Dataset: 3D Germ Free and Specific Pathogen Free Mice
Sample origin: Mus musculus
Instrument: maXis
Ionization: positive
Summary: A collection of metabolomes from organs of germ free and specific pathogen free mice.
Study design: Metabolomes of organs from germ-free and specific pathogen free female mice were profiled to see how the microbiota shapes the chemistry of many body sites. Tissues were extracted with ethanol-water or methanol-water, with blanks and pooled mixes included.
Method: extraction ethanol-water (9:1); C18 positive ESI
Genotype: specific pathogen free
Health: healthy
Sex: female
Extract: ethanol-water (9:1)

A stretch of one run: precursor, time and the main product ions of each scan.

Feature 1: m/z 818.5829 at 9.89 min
msms = {97.1027: 149, 156.1497: 135, 184.0739: 999, 185.0770: 142, 329.1974: 131, 346.2375: 131, 591.3741: 135, 621.4622: 131, 630.5389: 140, 760.6241: 131, 774.5410: 138, 800.5784: 159, 814.5321: 142, 818.5851: 282}

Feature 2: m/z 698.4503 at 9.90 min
msms = {87.0448: 291, 117.0945: 158, 145.0888: 170, 185.1149: 178, 200.1181: 353, 203.1325: 232, 206.1404: 183, 229.1380: 178, 313.2730: 173, 360.2169: 160, 362.8893: 155, 399.2462: 155, 696.4600: 271, 698.4443: 999}

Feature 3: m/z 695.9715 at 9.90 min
msms = {87.0443: 395, 117.0951: 498, 145.0860: 463, 175.1394: 289, 200.1219: 999, 203.1262: 779, 229.1421: 498, 261.1825: 350, 316.2001: 266, 350.0764: 254, 429.2658: 334, 515.3214: 281, 663.4596: 281, 693.4528: 258}

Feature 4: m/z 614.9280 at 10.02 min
msms = {87.0465: 496, 157.1216: 361, 177.1114: 445, 177.1405: 477, 215.1588: 470, 280.9137: 348, 293.2060: 412, 339.1615: 400, 359.2295: 354, 373.1666: 354, 411.2552: 425, 425.3256: 406, 585.4246: 354, 611.8814: 999}

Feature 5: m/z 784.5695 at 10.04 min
msms = {83.0524: 187, 117.0911: 321, 124.0894: 213, 175.0198: 163, 175.1323: 220, 184.0756: 999, 186.1231: 634, 200.1175: 158, 215.1404: 299, 217.2663: 156, 233.1741: 264, 313.2039: 191, 769.4274: 158, 782.5692: 517}

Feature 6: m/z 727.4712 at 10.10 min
msms = {87.0443: 68, 200.1242: 88, 261.1751: 64, 319.2063: 46, 339.2870: 52, 417.2993: 46, 509.2832: 46, 685.4343: 999, 685.5410: 66, 686.4368: 628, 686.5167: 76, 687.4439: 135, 688.4355: 76, 727.4726: 261}

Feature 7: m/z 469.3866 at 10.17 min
msms = {155.1009: 102, 173.0293: 110, 175.1459: 110, 184.1696: 106, 207.0519: 110, 245.0587: 122, 271.0892: 110, 282.8192: 118, 399.2663: 106, 400.4548: 114, 453.4010: 87, 466.5258: 87, 467.4723: 93, 469.3885: 999}

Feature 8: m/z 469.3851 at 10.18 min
msms = {129.0507: 75, 134.0204: 72, 184.8878: 67, 194.8767: 88, 205.1996: 71, 252.9125: 111, 270.2388: 103, 275.0901: 74, 276.8205: 74, 371.1683: 75, 394.2455: 104, 427.3156: 72, 467.3733: 80, 469.3856: 999}

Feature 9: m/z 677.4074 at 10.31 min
msms = {117.0890: 141, 140.0633: 148, 157.1249: 153, 162.1453: 161, 215.1468: 151, 217.0081: 148, 319.0979: 158, 335.2115: 138, 341.2545: 135, 424.7348: 146, 495.2635: 178, 551.3203: 135, 591.2046: 135, 677.4077: 999}

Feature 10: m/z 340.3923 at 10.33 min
msms = {97.0673: 150, 100.0789: 188, 129.1092: 131, 142.1174: 152, 163.0729: 178, 199.1087: 138, 201.8501: 128, 256.2550: 109, 258.1263: 124, 282.2806: 90, 296.2941: 93, 303.2909: 150, 323.2514: 114, 340.3922: 999}

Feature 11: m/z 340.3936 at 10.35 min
msms = {97.1066: 204, 110.9087: 118, 115.0583: 131, 123.1160: 191, 199.1231: 109, 213.1485: 150, 242.8386: 191, 271.2396: 99, 280.2275: 134, 296.2908: 93, 297.3044: 121, 322.2163: 131, 338.3381: 185, 340.3911: 999}

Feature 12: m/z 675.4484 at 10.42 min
msms = {87.0818: 491, 100.0471: 516, 157.1239: 541, 177.1190: 916, 206.8915: 525, 215.1613: 641, 326.7816: 491, 342.7740: 958, 371.2446: 824, 378.9481: 658, 386.2462: 575, 601.5248: 508, 673.4750: 999, 675.4585: 700}

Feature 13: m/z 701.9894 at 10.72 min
msms = {80.9464: 433, 87.0449: 420, 99.0773: 453, 125.9734: 473, 156.0978: 440, 157.1193: 979, 158.1284: 733, 226.9612: 619, 293.1890: 426, 308.9468: 413, 353.2267: 593, 698.4485: 999, 698.9458: 746, 699.9548: 706}

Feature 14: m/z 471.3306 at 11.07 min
msms = {90.9717: 121, 104.0128: 113, 117.1232: 159, 121.0122: 125, 134.0160: 121, 176.0654: 234, 184.8880: 115, 259.2461: 117, 287.1654: 106, 336.2575: 111, 427.3163: 115, 469.2709: 123, 469.4035: 213, 471.3269: 999}

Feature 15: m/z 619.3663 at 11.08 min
msms = {90.9755: 144, 140.9566: 170, 146.9161: 127, 158.9594: 195, 199.1009: 153, 263.2010: 135, 313.1825: 492, 368.6569: 120, 464.3319: 122, 553.3858: 155, 573.3598: 195, 574.3652: 203, 617.4120: 144, 619.3617: 999}

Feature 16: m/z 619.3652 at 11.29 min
msms = {90.9830: 167, 119.1193: 149, 216.9236: 151, 250.1383: 151, 268.8143: 186, 270.9812: 149, 325.0523: 154, 414.2557: 192, 437.3887: 184, 571.4501: 165, 573.3592: 262, 594.8892: 151, 617.3915: 251, 619.3651: 999}

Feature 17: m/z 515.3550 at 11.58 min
msms = {135.0051: 127, 137.0546: 130, 172.0347: 144, 180.9468: 161, 191.0499: 137, 244.8474: 163, 255.0544: 151, 326.8650: 156, 334.9175: 132, 347.2782: 146, 483.3704: 137, 500.1383: 132, 513.4222: 132, 515.3573: 999}

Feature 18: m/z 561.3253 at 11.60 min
msms = {140.0802: 155, 184.2023: 150, 310.3113: 150, 360.9905: 145, 369.1880: 148, 377.6812: 206, 453.9565: 166, 521.0604: 148, 521.3916: 176, 536.3582: 148, 559.2711: 161, 559.3864: 431, 559.5165: 999, 561.3278: 872}

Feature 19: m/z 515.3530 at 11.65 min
msms = {90.9742: 133, 106.9505: 159, 146.0282: 119, 226.9530: 129, 242.9441: 133, 256.2575: 117, 269.8665: 119, 284.2752: 123, 299.1137: 121, 351.1672: 129, 411.2672: 119, 426.7921: 135, 513.4172: 119, 515.3495: 999}

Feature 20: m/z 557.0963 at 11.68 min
msms = {80.9509: 652, 90.9774: 632, 141.0864: 632, 158.9644: 999, 184.8894: 632, 190.8987: 560, 226.9497: 795, 261.1507: 652, 375.2970: 550, 449.0142: 560, 465.1589: 724, 536.8595: 693, 538.6111: 550, 555.4803: 591}

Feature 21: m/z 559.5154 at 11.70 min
msms = {136.0461: 108, 158.9627: 155, 208.8603: 108, 226.9582: 102, 284.9991: 112, 293.2053: 154, 310.9303: 113, 352.8044: 117, 352.8860: 104, 418.9981: 139, 422.8930: 106, 510.5576: 155, 554.1707: 110, 559.5143: 999}

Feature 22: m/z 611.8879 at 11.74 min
msms = {101.0977: 999, 115.0796: 923, 135.0002: 759, 158.9692: 771, 241.9101: 797, 262.1695: 809, 284.9120: 721, 307.8989: 759, 315.1932: 986, 350.0539: 822, 383.2361: 784, 452.4909: 797, 524.3537: 936, 609.3752: 949}

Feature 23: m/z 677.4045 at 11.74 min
msms = {116.0819: 136, 171.0632: 134, 175.1299: 120, 187.9791: 127, 204.0677: 148, 218.9157: 131, 247.9484: 138, 308.8379: 129, 321.0182: 155, 504.9767: 129, 513.9862: 125, 631.3842: 157, 674.5338: 161, 677.4109: 999}

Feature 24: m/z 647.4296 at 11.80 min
msms = {88.0568: 113, 158.9644: 210, 206.1408: 119, 216.9201: 139, 218.9290: 134, 226.9472: 166, 243.9429: 194, 270.9784: 198, 309.8141: 126, 372.1731: 115, 396.8674: 119, 410.7681: 135, 612.9151: 123, 647.4354: 999}

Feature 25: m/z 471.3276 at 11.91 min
msms = {120.0232: 129, 124.0460: 120, 164.0006: 138, 176.0621: 141, 194.1276: 155, 202.9075: 155, 227.1290: 113, 247.1131: 120, 281.1526: 120, 287.1774: 127, 370.9720: 129, 425.3117: 152, 469.3841: 173, 471.3308: 999}

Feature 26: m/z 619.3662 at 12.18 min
msms = {129.0912: 162, 190.0232: 125, 276.9294: 149, 297.0643: 116, 330.9994: 116, 333.1873: 114, 384.9307: 154, 384.9931: 116, 450.9910: 119, 496.3345: 119, 574.3564: 127, 616.5795: 176, 617.3941: 162, 619.3633: 999}

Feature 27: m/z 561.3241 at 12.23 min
msms = {90.9772: 287, 158.9634: 149, 183.0596: 145, 184.8876: 145, 216.9231: 161, 267.0229: 158, 325.1199: 147, 357.1935: 145, 401.8557: 149, 504.7488: 168, 515.3182: 344, 559.3813: 948, 559.5192: 744, 561.3218: 999}

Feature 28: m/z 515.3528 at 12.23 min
msms = {107.9672: 121, 134.0157: 130, 134.9978: 130, 168.8940: 124, 172.9794: 128, 184.8930: 187, 216.9272: 145, 256.2520: 177, 266.0071: 134, 331.1296: 128, 338.3743: 136, 382.8173: 124, 513.5205: 121, 515.3558: 999}

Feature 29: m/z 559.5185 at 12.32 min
msms = {158.9637: 209, 161.0213: 175, 176.0708: 140, 181.9457: 129, 211.9984: 118, 216.9250: 171, 226.9528: 220, 323.0525: 133, 355.9783: 151, 472.6837: 120, 498.9257: 142, 515.3992: 149, 536.3719: 129, 559.5164: 999}

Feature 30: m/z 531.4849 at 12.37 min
msms = {90.9806: 130, 135.0016: 230, 158.9640: 256, 174.0084: 103, 226.9527: 141, 228.9545: 102, 255.2252: 109, 261.1212: 103, 318.7854: 100, 399.1743: 114, 417.2138: 125, 431.3023: 121, 438.2032: 111, 531.4870: 999}

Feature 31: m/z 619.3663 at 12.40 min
msms = {147.0824: 131, 186.1199: 139, 216.9288: 405, 392.9644: 137, 539.3867: 131, 561.2751: 135, 573.3677: 189, 574.3606: 166, 597.4768: 147, 616.5160: 127, 616.5844: 332, 616.6361: 129, 617.3705: 150, 619.3680: 999}

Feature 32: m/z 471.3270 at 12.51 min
msms = {80.9462: 150, 120.9857: 174, 134.9978: 260, 184.8875: 147, 211.0956: 150, 216.9172: 171, 261.7576: 134, 274.9975: 232, 335.1895: 137, 347.0328: 205, 360.0769: 290, 448.0575: 153, 469.3828: 189, 471.3280: 999}

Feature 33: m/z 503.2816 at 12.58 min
msms = {107.9641: 117, 126.9747: 121, 148.9788: 121, 158.9616: 148, 162.0480: 111, 184.8876: 113, 219.1863: 111, 240.8569: 142, 336.9753: 121, 375.1000: 152, 379.2113: 154, 458.2867: 117, 471.8659: 129, 503.2799: 999}

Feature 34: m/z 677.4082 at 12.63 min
msms = {107.9662: 130, 135.0042: 452, 158.9653: 226, 200.9532: 216, 216.9199: 285, 226.9517: 226, 233.1151: 136, 279.0140: 138, 337.8078: 151, 392.8925: 132, 619.4218: 151, 646.4052: 134, 669.4143: 195, 677.4068: 999}

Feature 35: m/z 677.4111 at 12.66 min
msms = {140.9729: 141, 157.0851: 124, 157.1200: 122, 177.0133: 133, 195.1070: 129, 226.9573: 118, 304.9830: 129, 316.9392: 126, 321.8666: 131, 485.2638: 135, 631.4025: 143, 671.8965: 114, 675.4434: 124, 677.4093: 999}

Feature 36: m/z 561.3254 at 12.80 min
msms = {119.0041: 128, 158.9590: 118, 159.9656: 126, 163.0197: 122, 209.1189: 142, 310.3132: 171, 327.2379: 132, 381.4635: 145, 457.1922: 122, 515.3179: 308, 519.8204: 130, 559.3840: 565, 559.5164: 999, 561.3251: 675}

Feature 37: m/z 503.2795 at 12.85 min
msms = {80.9479: 128, 90.9766: 126, 135.0000: 124, 158.9689: 151, 162.0530: 146, 163.0007: 164, 168.0733: 130, 252.8677: 124, 457.2735: 310, 458.2711: 124, 461.1191: 137, 501.3309: 187, 501.3786: 140, 503.2800: 999}

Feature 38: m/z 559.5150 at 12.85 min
msms = {90.9733: 134, 216.9209: 169, 216.9434: 153, 218.9154: 134, 226.9494: 351, 252.8835: 217, 256.9140: 136, 302.8305: 150, 325.1375: 157, 335.1492: 143, 500.4166: 157, 515.3174: 231, 551.2075: 143, 559.5136: 999}

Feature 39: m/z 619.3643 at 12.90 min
msms = {80.9515: 158, 107.9645: 158, 169.0799: 183, 177.0527: 150, 181.9557: 163, 198.9545: 143, 218.0751: 145, 350.2209: 145, 426.9987: 165, 465.2090: 143, 492.3255: 168, 575.3901: 143, 594.8878: 145, 619.3623: 999}

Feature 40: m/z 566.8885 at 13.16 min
msms = {90.9743: 242, 154.9921: 124, 158.9645: 404, 184.0700: 113, 226.9523: 999, 226.9824: 115, 228.9521: 120, 282.2778: 169, 284.2923: 151, 310.3040: 160, 327.3445: 144, 362.9617: 178, 563.3708: 120, 565.1292: 122}

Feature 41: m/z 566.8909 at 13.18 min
msms = {90.9787: 195, 116.1102: 104, 135.0053: 104, 158.9656: 746, 188.0344: 102, 226.9537: 999, 294.9384: 93, 296.8567: 95, 329.1553: 98, 365.0217: 98, 370.9743: 104, 491.1203: 95, 564.3933: 104, 564.6047: 168}

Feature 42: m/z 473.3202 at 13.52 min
msms = {146.8604: 140, 184.9012: 216, 186.9068: 149, 200.0623: 490, 201.0632: 144, 202.0586: 315, 258.0979: 133, 268.9233: 127, 303.0281: 125, 345.1545: 135, 365.3242: 140, 392.8217: 125, 430.3205: 140, 473.3182: 999}
